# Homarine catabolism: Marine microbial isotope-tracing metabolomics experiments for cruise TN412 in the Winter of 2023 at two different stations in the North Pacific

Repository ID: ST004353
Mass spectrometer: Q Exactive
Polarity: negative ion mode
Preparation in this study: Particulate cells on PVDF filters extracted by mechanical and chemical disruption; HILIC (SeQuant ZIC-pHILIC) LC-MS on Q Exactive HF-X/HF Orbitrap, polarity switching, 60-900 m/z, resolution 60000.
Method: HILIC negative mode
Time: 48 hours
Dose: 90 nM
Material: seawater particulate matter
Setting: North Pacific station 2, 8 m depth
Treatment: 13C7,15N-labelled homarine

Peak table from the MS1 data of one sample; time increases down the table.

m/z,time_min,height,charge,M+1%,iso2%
151.062,15.89,1.1e5,-,-,-
61.009,15.89,4.2e4,-,-,-
76.990,15.91,4.3e5,-,-,-
98.024,15.91,3.4e5,-,-,-
117.020,15.91,1.2e5,-,-,-
148.062,15.91,8.5e4,-,-,-
146.046,15.91,7.9e4,-,-,-
165.041,15.91,7.6e4,-,-,-
180.077,15.91,7.2e4,-,-,-
168.041,15.91,6.8e4,-,-,-
109.003,15.91,6.2e4,-,-,-
96.044,15.91,5.8e4,-,-,-
80.024,15.91,5.7e4,-,-,-
112.051,15.91,5.5e4,-,-,-
124.059,15.91,5.1e4,-,-,-
192.077,15.91,4.7e4,-,-,-
175.024,15.92,1.2e5,-,-,-
225.089,15.92,1.1e5,-,-,-
219.089,15.92,6.2e4,-,-,-
83.993,15.92,5.7e4,-,-,-
132.030,15.92,4.1e4,-,-,-
174.974,15.92,3.9e4,-,-,-
79.956,15.97,4.2e4,-,-,-
121.029,15.99,8.9e4,-,-,-
149.082,15.99,4.9e4,-,-,-
134.960,15.99,4.1e4,-,-,-
61.027,16.00,7.0e4,-,-,-
242.105,16.00,5.6e4,-,-,-
187.098,16.00,4.1e4,-,-,-
84.019,16.02,2.0e5,-,-,-
160.062,16.02,1.3e5,-,-,-
237.089,16.02,6.8e4,-,-,-
168.077,16.02,5.5e4,-,-,-
139.062,16.02,4.5e4,-,-,-
153.030,16.02,4.5e4,-,-,-
136.014,16.02,4.4e4,-,-,-
126.066,16.02,4.0e4,-,-,-
125.035,16.03,2.9e5,-,-,-
98.035,16.03,1.4e5,-,-,-
122.054,16.03,4.9e4,-,-,-
